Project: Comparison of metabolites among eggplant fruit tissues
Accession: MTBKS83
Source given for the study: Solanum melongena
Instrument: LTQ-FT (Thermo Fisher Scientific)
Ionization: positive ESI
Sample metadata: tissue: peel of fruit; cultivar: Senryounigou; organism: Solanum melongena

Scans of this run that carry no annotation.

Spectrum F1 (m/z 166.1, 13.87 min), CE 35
120.1 | 1000
121.2 | 89
149.1 | 50

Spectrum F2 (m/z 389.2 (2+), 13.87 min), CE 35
324.8 | 1000
351.9 | 207
315.9 | 150
273.3 | 92
325.8 | 68
380.6 | 48
470.3 | 40
264.5 | 33
648.3 | 23
357.9 | 22

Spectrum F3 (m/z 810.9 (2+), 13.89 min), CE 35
736.6 | 1000
680.1 | 594
1164.6 | 244
788.2 | 198
737.6 | 180
666.1 | 172
681.1 | 130
1165.5 | 115
722.5 | 112
723.1 | 101

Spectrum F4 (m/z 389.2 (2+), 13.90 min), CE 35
324.8 | 1000
351.8 | 199
273.3 | 98
315.7 | 89
325.8 | 83
316.3 | 60
380.9 | 41
470.4 | 39
264.5 | 36
352.9 | 22

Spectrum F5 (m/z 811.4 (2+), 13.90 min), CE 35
737.1 | 1000
736.4 | 959
680.1 | 935
1164.6 | 275
722.6 | 258
788.6 | 221
666.1 | 210
1165.7 | 169
787.9 | 160
681.1 | 143

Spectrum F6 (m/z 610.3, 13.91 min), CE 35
397.2 | 1000
448.3 | 993
398.3 | 306
577.4 | 239
449.4 | 215
195.2 | 166
365.3 | 145
436.3 | 107
368.4 | 92
236.3 | 89

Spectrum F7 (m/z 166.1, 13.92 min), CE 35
120.0 | 1000
121.1 | 91
149.1 | 47

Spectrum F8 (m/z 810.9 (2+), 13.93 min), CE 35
736.6 | 1000
680.6 | 366
679.9 | 342
737.5 | 227
1164.6 | 188
722.6 | 129
788.2 | 123
1165.6 | 112
665.9 | 108
666.6 | 100

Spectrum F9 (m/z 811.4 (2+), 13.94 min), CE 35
736.7 | 1000
680.0 | 665
737.7 | 240
1164.6 | 212
722.7 | 191
788.1 | 182
666.5 | 153
1165.6 | 122
681.1 | 94
665.9 | 89

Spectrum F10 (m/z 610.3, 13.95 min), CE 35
397.2 | 1000
448.3 | 914
449.2 | 229
577.3 | 213
398.3 | 206
195.1 | 132
436.2 | 124
365.2 | 118
368.3 | 82
236.2 | 72

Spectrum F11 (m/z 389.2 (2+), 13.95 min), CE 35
324.8 | 1000
315.9 | 241
351.9 | 240
264.4 | 71
325.8 | 58
273.3 | 56
470.3 | 42
316.7 | 36
381.0 | 28
357.8 | 27

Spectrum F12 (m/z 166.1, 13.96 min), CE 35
120.1 | 1000
121.1 | 88
149.0 | 51

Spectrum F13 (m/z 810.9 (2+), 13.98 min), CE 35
736.6 | 1000
680.1 | 606
737.5 | 223
1164.6 | 203
666.1 | 174
681.1 | 157
788.1 | 142
722.6 | 138
1165.6 | 84
1065.5 | 76

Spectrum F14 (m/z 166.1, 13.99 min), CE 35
120.0 | 1000
121.1 | 87
149.0 | 44

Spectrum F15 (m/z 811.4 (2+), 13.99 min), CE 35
736.6 | 1000
680.1 | 567
737.6 | 231
666.2 | 229
1164.5 | 168
722.6 | 150
788.2 | 141
1165.6 | 119
681.1 | 102
1065.6 | 100

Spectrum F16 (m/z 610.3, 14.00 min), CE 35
448.3 | 1000
397.3 | 953
577.3 | 292
398.4 | 261
449.3 | 244
436.3 | 161
195.1 | 159
365.2 | 132
368.3 | 88
236.3 | 79

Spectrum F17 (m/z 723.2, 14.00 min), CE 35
353.1 | 1000
705.4 | 648
704.7 | 340
530.9 | 223
548.8 | 209
687.2 | 165
513.0 | 157
335.1 | 124
339.2 | 119
495.2 | 92

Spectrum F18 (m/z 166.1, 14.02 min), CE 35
120.1 | 1000
121.1 | 90
149.1 | 52

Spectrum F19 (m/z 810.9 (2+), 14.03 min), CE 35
736.6 | 1000
679.8 | 345
680.5 | 304
737.5 | 208
722.6 | 181
1164.6 | 157
665.8 | 144
1221.6 | 119
1165.6 | 108
788.1 | 104

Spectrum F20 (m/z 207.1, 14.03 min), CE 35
151.1 | 1000
133.2 | 571
145.1 | 315
89.1 | 300
188.1 | 93
189.3 | 91
152.2 | 47
149.1 | 41
101.2 | 29
106.9 | 28

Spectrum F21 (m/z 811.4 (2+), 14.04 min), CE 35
736.6 | 1000
680.6 | 362
679.8 | 334
737.6 | 249
1164.7 | 183
788.1 | 171
722.6 | 145
1065.5 | 116
1165.6 | 110
666.7 | 94

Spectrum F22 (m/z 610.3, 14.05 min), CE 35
448.3 | 1000
397.3 | 979
577.4 | 273
398.3 | 238
449.3 | 225
195.2 | 149
365.2 | 142
436.2 | 113
396.5 | 98
578.4 | 88

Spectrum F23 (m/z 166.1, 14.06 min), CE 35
120.1 | 1000
121.1 | 94
149.1 | 39

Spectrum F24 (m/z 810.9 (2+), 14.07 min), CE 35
736.7 | 1000
680.6 | 377
679.8 | 341
737.5 | 239
1164.6 | 179
666.1 | 171
722.7 | 122
788.5 | 115
1065.5 | 106
1165.6 | 104

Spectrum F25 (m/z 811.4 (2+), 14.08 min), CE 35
736.4 | 1000
737.0 | 980
680.1 | 914
1164.6 | 346
666.1 | 253
722.8 | 222
1165.6 | 202
788.5 | 199
681.1 | 166
1065.6 | 137

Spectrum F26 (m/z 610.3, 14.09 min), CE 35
448.2 | 1000
397.3 | 923
449.3 | 254
577.4 | 246
398.2 | 223
195.1 | 161
365.2 | 136
436.3 | 105
368.4 | 100
578.4 | 85

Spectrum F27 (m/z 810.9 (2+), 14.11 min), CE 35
736.6 | 1000
680.1 | 656
1164.5 | 210
722.7 | 205
737.5 | 167
788.2 | 153
681.1 | 126
1165.6 | 119
666.6 | 105
665.8 | 94

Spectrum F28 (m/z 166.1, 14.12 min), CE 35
120.1 | 1000
121.1 | 85
149.0 | 39

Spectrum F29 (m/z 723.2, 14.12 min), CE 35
353.0 | 1000
705.3 | 490
351.3 | 248
321.2 | 235
513.0 | 213
703.8 | 150
704.6 | 142
568.8 | 140
361.0 | 122
589.3 | 117

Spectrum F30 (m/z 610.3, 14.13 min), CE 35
397.2 | 1000
448.2 | 881
398.2 | 260
449.3 | 214
577.3 | 202
195.2 | 155
436.2 | 115
365.2 | 114
368.2 | 113
578.4 | 91

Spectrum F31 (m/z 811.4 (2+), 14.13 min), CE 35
736.3 | 1000
680.1 | 976
737.1 | 961
1164.6 | 341
681.0 | 260
666.1 | 243
788.2 | 241
1065.5 | 199
1165.6 | 182
793.1 | 161

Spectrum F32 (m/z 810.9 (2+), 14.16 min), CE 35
736.6 | 1000
680.5 | 414
679.8 | 322
737.5 | 231
666.1 | 211
1164.6 | 199
788.2 | 165
722.6 | 157
1065.5 | 96
1221.7 | 95

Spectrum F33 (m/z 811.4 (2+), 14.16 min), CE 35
736.6 | 1000
680.1 | 542
737.6 | 192
1164.4 | 184
666.0 | 137
722.6 | 122
1165.6 | 113
788.0 | 113
727.9 | 103
681.0 | 97

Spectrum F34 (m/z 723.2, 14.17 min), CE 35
353.2 | 1000
512.9 | 371
705.2 | 318
687.5 | 229
351.2 | 185
713.9 | 184
475.7 | 176
704.5 | 157
335.1 | 152
489.4 | 149

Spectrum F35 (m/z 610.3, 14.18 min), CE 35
448.3 | 1000
397.2 | 837
577.4 | 253
449.3 | 228
398.3 | 215
195.1 | 164
436.3 | 118
365.2 | 111
578.4 | 99
396.5 | 86

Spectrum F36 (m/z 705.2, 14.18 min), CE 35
512.8 | 1000
686.6 | 779
339.3 | 683
658.3 | 608
514.1 | 578
540.3 | 526
353.2 | 452
687.5 | 402
685.4 | 395
333.1 | 386

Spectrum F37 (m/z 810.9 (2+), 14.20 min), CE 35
736.6 | 1000
680.1 | 543
1164.6 | 173
737.8 | 154
666.1 | 130
723.1 | 117
788.1 | 115
1221.6 | 101
681.1 | 93
1165.5 | 92

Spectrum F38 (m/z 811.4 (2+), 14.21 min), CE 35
736.6 | 1000
679.8 | 334
680.5 | 264
1164.5 | 194
737.7 | 188
788.1 | 169
722.6 | 124
793.3 | 103
1165.6 | 101
1221.6 | 92

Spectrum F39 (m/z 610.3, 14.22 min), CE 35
448.2 | 1000
397.3 | 937
449.3 | 279
577.3 | 246
398.3 | 217
195.1 | 187
365.2 | 160
436.2 | 131
368.1 | 122
578.4 | 106

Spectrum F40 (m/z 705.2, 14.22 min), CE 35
513.0 | 1000
353.1 | 686
479.5 | 496
339.1 | 482
587.4 | 482
687.3 | 430
686.5 | 400
658.7 | 366
467.1 | 362
364.2 | 275

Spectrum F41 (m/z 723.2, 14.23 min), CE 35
704.7 | 1000
513.1 | 553
353.1 | 386
705.5 | 377
351.1 | 365
669.3 | 356
339.2 | 350
695.9 | 324
530.2 | 289
686.5 | 234

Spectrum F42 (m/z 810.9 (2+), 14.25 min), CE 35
736.3 | 1000
737.1 | 965
680.0 | 843
1164.5 | 266
722.6 | 180
681.0 | 177
666.5 | 168
1165.6 | 167
788.6 | 153
665.9 | 121

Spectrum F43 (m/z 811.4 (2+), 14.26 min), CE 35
736.6 | 1000
680.1 | 492
737.6 | 184
1164.6 | 172
1165.7 | 106
681.1 | 93
788.1 | 89
723.2 | 80
1221.6 | 76
1065.5 | 75

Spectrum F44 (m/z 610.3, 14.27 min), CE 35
397.3 | 1000
448.3 | 968
577.4 | 260
398.3 | 245
449.3 | 220
195.1 | 172
436.2 | 160
365.3 | 118
368.3 | 99
236.3 | 89

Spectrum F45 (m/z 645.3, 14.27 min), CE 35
470.3 | 1000
627.4 | 994
628.4 | 672
609.3 | 406
262.2 | 279
626.8 | 266
471.4 | 231
610.3 | 144
487.4 | 128
399.3 | 111

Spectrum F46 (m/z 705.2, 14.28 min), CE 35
513.1 | 1000
687.1 | 459
339.1 | 271
538.1 | 260
530.2 | 259
590.9 | 219
541.4 | 177
295.3 | 150
352.8 | 141
468.4 | 131

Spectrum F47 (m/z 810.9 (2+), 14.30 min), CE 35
736.4 | 1000
680.1 | 962
737.1 | 945
666.1 | 309
1164.6 | 293
722.8 | 268
681.0 | 254
1165.6 | 211
788.7 | 161
1065.5 | 141

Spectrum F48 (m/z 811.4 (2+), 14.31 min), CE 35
736.5 | 1000
737.1 | 821
679.9 | 517
680.6 | 388
788.2 | 292
1164.6 | 284
722.7 | 212
665.9 | 199
1065.5 | 168
1221.6 | 132

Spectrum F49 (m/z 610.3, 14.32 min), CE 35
397.2 | 1000
448.3 | 927
398.2 | 259
577.2 | 242
449.4 | 235
195.1 | 172
436.2 | 160
368.3 | 100
236.2 | 93
365.3 | 88

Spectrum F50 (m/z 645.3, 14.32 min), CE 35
470.3 | 1000
627.3 | 829
628.4 | 585
609.4 | 309
262.2 | 213
471.4 | 203
610.4 | 159
487.4 | 147
629.5 | 122
452.3 | 113

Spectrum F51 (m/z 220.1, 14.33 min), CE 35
202.1 | 1000
90.0 | 442
184.2 | 333
203.2 | 104
116.0 | 60
174.3 | 44
185.1 | 29
72.1 | 26

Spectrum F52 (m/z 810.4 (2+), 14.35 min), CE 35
736.7 | 1000
679.8 | 409
680.6 | 313
666.1 | 215
1164.6 | 191
737.5 | 184
722.6 | 167
1165.6 | 152
787.9 | 124
793.2 | 101

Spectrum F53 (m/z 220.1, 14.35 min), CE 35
202.1 | 1000
90.0 | 390
184.2 | 294
203.2 | 107
116.0 | 66
174.3 | 45
72.0 | 43
185.2 | 32

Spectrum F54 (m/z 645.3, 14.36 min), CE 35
470.3 | 1000
627.3 | 936
628.4 | 671
262.3 | 331
609.4 | 227
471.3 | 227
452.3 | 141
610.4 | 107
629.5 | 105
487.4 | 96

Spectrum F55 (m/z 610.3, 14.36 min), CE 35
448.3 | 1000
397.3 | 975
449.3 | 228
398.3 | 208
577.3 | 203
195.2 | 147
436.1 | 142
365.2 | 95
368.3 | 91
578.3 | 89

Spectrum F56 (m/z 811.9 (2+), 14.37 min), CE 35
736.6 | 1000
679.9 | 349
680.6 | 318
737.7 | 219
788.2 | 188
722.6 | 175
1164.5 | 172
666.6 | 99
1065.4 | 87
1165.6 | 87

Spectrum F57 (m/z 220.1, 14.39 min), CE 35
202.1 | 1000
90.0 | 441
184.1 | 319
203.2 | 108
116.0 | 60
174.1 | 50
72.1 | 26
185.1 | 23

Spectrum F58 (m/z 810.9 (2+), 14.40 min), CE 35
736.6 | 1000
680.1 | 583
737.6 | 209
666.1 | 172
722.5 | 145
1164.6 | 141
788.1 | 131
1165.5 | 116
681.0 | 109
1065.5 | 91

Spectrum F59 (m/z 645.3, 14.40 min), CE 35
627.3 | 1000
470.3 | 900
628.4 | 615
471.3 | 304
609.4 | 249
262.3 | 219
610.4 | 179
453.2 | 139
629.4 | 121
452.4 | 98

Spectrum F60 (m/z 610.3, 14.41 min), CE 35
397.2 | 1000
448.3 | 982
449.3 | 248
398.3 | 240
577.3 | 238
436.2 | 154
195.1 | 134
368.2 | 134
365.2 | 124
236.2 | 79

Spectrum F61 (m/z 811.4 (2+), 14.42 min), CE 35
737.1 | 1000
736.4 | 993
680.1 | 990
1164.6 | 326
788.2 | 304
722.6 | 300
681.1 | 205
1165.6 | 190
1221.6 | 169
666.6 | 151

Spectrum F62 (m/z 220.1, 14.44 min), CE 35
202.1 | 1000
90.0 | 426
184.1 | 305
203.2 | 104
174.1 | 55
116.0 | 50
185.2 | 31
72.1 | 28

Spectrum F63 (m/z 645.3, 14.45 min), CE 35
627.4 | 1000
470.3 | 896
628.4 | 597
609.4 | 340
471.3 | 274
610.4 | 157
591.3 | 135
487.4 | 129
262.3 | 126
629.5 | 108

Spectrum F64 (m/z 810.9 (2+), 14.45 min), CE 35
737.1 | 1000
680.1 | 950
736.4 | 881
1164.6 | 389
666.1 | 368
788.1 | 343
723.1 | 232
1165.6 | 223
681.1 | 223
1065.5 | 167

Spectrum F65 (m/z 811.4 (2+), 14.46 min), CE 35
736.6 | 1000
679.9 | 332
680.6 | 322
737.6 | 217
1164.5 | 170
666.0 | 155
722.7 | 146
788.1 | 132
1065.5 | 106
1165.7 | 103

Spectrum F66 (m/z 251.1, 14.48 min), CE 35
234.2 | 1000
235.2 | 151
89.1 | 120
192.1 | 96
163.1 | 83
114.2 | 48
115.1 | 33
138.2 | 21

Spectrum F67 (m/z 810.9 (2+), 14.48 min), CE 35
736.7 | 1000
680.1 | 539
666.1 | 188
1164.5 | 171
788.2 | 160
737.6 | 144
1165.6 | 117
681.0 | 112
722.7 | 108
1065.6 | 80

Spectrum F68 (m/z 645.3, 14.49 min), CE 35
627.4 | 1000
470.3 | 764
628.3 | 714
609.4 | 315
471.3 | 246
353.3 | 207
317.2 | 147
610.4 | 121
629.5 | 117
453.3 | 98

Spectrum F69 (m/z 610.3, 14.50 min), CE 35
448.2 | 1000
397.3 | 958
449.3 | 229
398.3 | 217
195.1 | 160
577.3 | 158
365.2 | 147
436.2 | 120
368.3 | 91
236.3 | 78

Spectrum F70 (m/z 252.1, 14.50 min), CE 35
234.1 | 1000
235.1 | 141
89.1 | 117
163.1 | 75
192.1 | 71
114.0 | 53
115.1 | 36
236.2 | 20

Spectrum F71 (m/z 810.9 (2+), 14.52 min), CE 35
736.6 | 1000
679.9 | 397
680.5 | 351
666.2 | 205
1164.6 | 179
737.5 | 168
722.6 | 162
787.8 | 107
1165.6 | 106
788.6 | 94

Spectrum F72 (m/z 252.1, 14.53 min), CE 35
234.2 | 1000
89.2 | 147
235.2 | 138
163.1 | 84
192.2 | 76
114.0 | 62
115.1 | 42

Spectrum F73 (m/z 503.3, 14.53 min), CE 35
222.1 | 1000
251.2 | 313
486.4 | 312
252.2 | 216
485.4 | 210
265.3 | 205
223.1 | 150
282.3 | 123
165.1 | 93
293.3 | 76

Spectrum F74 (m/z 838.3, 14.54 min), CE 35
514.1 | 1000
339.1 | 357
819.6 | 340
321.0 | 325
820.6 | 245
515.2 | 241
627.3 | 133
628.3 | 122
646.2 | 110
783.9 | 97

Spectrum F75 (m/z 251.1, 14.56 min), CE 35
234.2 | 1000
235.2 | 125
89.1 | 120
163.1 | 86
192.2 | 71
114.2 | 56
115.1 | 34

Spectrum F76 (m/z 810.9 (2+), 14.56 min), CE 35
737.1 | 1000
680.2 | 941
736.3 | 897
1164.6 | 291
666.1 | 263
722.6 | 254
1165.6 | 231
788.0 | 179
1065.5 | 168
1221.6 | 168

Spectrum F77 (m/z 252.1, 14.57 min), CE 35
234.1 | 1000
235.1 | 156
89.1 | 135
163.1 | 96
192.1 | 82
114.1 | 56
115.1 | 32

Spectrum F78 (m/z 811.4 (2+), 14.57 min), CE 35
736.6 | 1000
680.1 | 513
1164.5 | 213
666.2 | 203
737.6 | 192
722.7 | 153
788.1 | 146
1165.5 | 122
793.4 | 102
1065.5 | 99

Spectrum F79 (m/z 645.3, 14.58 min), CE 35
627.4 | 1000
470.3 | 942
628.4 | 796
609.4 | 462
353.3 | 390
471.3 | 250
317.1 | 212
610.5 | 178
629.4 | 172
453.3 | 148

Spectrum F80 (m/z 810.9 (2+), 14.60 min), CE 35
736.6 | 1000
680.1 | 584
722.6 | 215
666.1 | 167
1164.6 | 162
737.6 | 151
1165.6 | 118
787.9 | 114
1221.6 | 92
793.7 | 87

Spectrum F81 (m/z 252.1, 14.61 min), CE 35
234.1 | 1000
235.2 | 139
89.1 | 135
163.0 | 89
192.1 | 66
114.2 | 53
115.2 | 33
138.1 | 21

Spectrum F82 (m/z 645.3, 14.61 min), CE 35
627.3 | 1000
470.3 | 659
628.4 | 649
609.4 | 421
353.2 | 315
471.4 | 187
317.3 | 171
610.5 | 147
452.3 | 136
453.4 | 124

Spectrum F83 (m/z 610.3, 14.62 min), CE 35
448.3 | 1000
397.3 | 979
577.2 | 246
449.3 | 246
398.3 | 213
436.2 | 166
195.1 | 161
365.2 | 126
368.3 | 120
236.2 | 94

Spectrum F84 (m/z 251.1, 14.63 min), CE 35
234.2 | 1000
235.2 | 141
89.1 | 125
163.1 | 92
192.2 | 69
114.1 | 61
115.1 | 36
138.1 | 23

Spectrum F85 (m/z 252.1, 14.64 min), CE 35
234.2 | 1000
235.2 | 154
89.1 | 147
163.1 | 81
192.2 | 68
114.1 | 63
115.2 | 31

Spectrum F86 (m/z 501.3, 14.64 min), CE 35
251.2 | 1000
234.1 | 81
163.0 | 28
252.1 | 25

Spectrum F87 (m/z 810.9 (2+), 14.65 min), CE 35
737.1 | 1000
680.1 | 860
736.4 | 847
666.1 | 332
1164.6 | 291
681.1 | 288
722.6 | 254
788.0 | 223
1065.6 | 190
1165.6 | 163

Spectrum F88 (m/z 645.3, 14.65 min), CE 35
470.3 | 1000
627.4 | 804
628.5 | 623
609.4 | 533
610.5 | 207
335.2 | 195
353.3 | 181
549.1 | 166
471.3 | 143
629.5 | 141

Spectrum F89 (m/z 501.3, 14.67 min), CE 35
251.2 | 1000
234.1 | 84
163.2 | 28

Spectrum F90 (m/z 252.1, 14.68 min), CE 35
234.2 | 1000
235.2 | 146
89.1 | 141
163.2 | 93
192.2 | 77
114.1 | 57
115.2 | 31
138.2 | 21

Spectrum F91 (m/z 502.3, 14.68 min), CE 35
251.2 | 1000
234.2 | 70
252.2 | 64

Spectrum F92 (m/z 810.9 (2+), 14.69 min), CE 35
736.6 | 1000
679.9 | 390
680.5 | 327
1164.6 | 211
666.1 | 208
722.8 | 199
737.5 | 183
788.1 | 162
1165.5 | 124
1065.5 | 97

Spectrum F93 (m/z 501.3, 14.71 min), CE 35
251.2 | 1000
234.2 | 83
163.1 | 24

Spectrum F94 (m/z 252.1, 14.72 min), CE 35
234.1 | 1000
235.1 | 145
89.1 | 113
163.1 | 91
192.2 | 78
114.2 | 47
115.1 | 35

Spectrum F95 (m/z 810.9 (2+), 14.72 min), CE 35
736.3 | 1000
737.1 | 922
680.5 | 743
679.8 | 566
1164.6 | 390
722.8 | 227
1165.7 | 222
665.8 | 219
666.6 | 200
737.9 | 172

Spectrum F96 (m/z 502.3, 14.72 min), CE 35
251.2 | 1000
252.2 | 115
234.3 | 66
163.1 | 23

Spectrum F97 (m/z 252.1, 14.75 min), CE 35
234.1 | 1000
235.2 | 136
89.2 | 113
163.1 | 74
192.2 | 59
114.1 | 51
115.1 | 32

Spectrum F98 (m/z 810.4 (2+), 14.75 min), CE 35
736.6 | 1000
680.1 | 578
1164.6 | 240
737.5 | 200
788.0 | 157
722.7 | 140
666.1 | 133
681.1 | 115
1065.6 | 97
1221.6 | 91

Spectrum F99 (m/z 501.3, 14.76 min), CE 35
251.1 | 1000
470.3 | 235
234.2 | 78
163.0 | 76
252.2 | 76
482.2 | 48
310.2 | 32
338.1 | 28
483.2 | 25
175.9 | 24

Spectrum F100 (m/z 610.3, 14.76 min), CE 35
448.2 | 1000
397.2 | 967
398.4 | 312
449.3 | 229
577.3 | 229
436.1 | 167
195.2 | 153
368.3 | 126
365.4 | 111
578.3 | 92

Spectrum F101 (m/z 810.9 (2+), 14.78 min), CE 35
736.6 | 1000
680.1 | 714
737.6 | 250
788.1 | 203
722.7 | 193
1164.6 | 189
666.6 | 129
681.1 | 125
793.1 | 115
1165.6 | 111

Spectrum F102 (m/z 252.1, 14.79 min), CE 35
234.2 | 1000
235.1 | 134
89.2 | 112
163.2 | 81
192.2 | 73
114.1 | 64
115.1 | 33

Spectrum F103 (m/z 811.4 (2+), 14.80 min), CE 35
736.7 | 1000
680.6 | 334
679.9 | 315
1164.6 | 191
788.2 | 175
737.6 | 171
722.8 | 160
666.1 | 151
1165.6 | 121
1221.7 | 87

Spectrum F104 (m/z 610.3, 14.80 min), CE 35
448.2 | 1000
397.3 | 923
398.3 | 299
449.4 | 246
577.4 | 246
195.1 | 201
436.3 | 131
365.3 | 119
578.3 | 101
368.4 | 93

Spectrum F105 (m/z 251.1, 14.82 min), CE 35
234.2 | 1000
235.2 | 145
89.1 | 145
163.0 | 88
192.2 | 70
114.2 | 59
115.2 | 28

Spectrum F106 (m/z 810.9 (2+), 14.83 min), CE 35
736.6 | 1000
680.5 | 355
679.8 | 308
1164.5 | 178
737.6 | 173
666.1 | 133
788.1 | 133
722.6 | 127
1065.6 | 93
1165.6 | 92

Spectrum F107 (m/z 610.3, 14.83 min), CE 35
448.3 | 1000
397.2 | 881
398.3 | 231
577.3 | 227
449.4 | 196
195.1 | 174
436.2 | 139
368.2 | 118
365.3 | 92
396.5 | 74

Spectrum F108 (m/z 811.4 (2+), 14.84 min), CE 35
736.6 | 1000
680.5 | 364
679.8 | 293
737.5 | 217
1164.6 | 168
722.7 | 164
788.1 | 161
666.1 | 133
1165.6 | 118
1065.5 | 105

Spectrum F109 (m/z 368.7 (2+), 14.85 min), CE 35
360.2 | 1000
360.9 | 352
351.2 | 57
351.9 | 39
315.8 | 36
648.4 | 25

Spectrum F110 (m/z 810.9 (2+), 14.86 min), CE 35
680.1 | 1000
737.1 | 991
736.4 | 882
1164.6 | 322
666.0 | 282
788.1 | 264
681.1 | 244
1165.5 | 210
722.4 | 186
1221.6 | 161

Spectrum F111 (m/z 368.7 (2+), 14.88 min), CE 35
360.4 | 1000
351.4 | 62
361.4 | 60
315.9 | 50
648.2 | 36

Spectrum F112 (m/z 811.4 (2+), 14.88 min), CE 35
736.6 | 1000
680.5 | 418
679.8 | 305
737.7 | 227
1164.6 | 213
788.2 | 181
722.7 | 160
666.1 | 154
1165.5 | 115
1221.7 | 93

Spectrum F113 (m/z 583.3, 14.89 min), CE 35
539.4 | 1000
540.4 | 276
470.4 | 78
522.4 | 72
496.3 | 54
521.4 | 36
482.4 | 29
468.3 | 28
471.3 | 25
523.4 | 23

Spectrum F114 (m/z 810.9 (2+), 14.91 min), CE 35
736.6 | 1000
680.1 | 609
1164.6 | 249
737.5 | 187
788.2 | 178
722.7 | 169
666.5 | 155
1165.6 | 152
681.0 | 144
1065.5 | 115

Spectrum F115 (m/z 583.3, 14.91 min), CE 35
539.4 | 1000
540.4 | 300
522.4 | 82
470.3 | 73
496.3 | 70
521.3 | 52
482.4 | 47
497.5 | 22
471.4 | 20

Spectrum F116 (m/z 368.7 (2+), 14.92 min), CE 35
360.4 | 1000
361.4 | 71
351.4 | 55
315.8 | 50
648.3 | 27

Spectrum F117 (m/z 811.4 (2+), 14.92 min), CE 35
736.6 | 1000
680.1 | 555
737.6 | 196
788.2 | 176
1164.5 | 163
666.1 | 150
722.7 | 146
1165.6 | 125
793.6 | 94
727.7 | 81

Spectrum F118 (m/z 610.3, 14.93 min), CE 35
448.3 | 1000
397.3 | 903
449.3 | 262
577.4 | 252
398.3 | 212
396.7 | 196
195.1 | 180
365.3 | 136
436.4 | 105
236.2 | 89
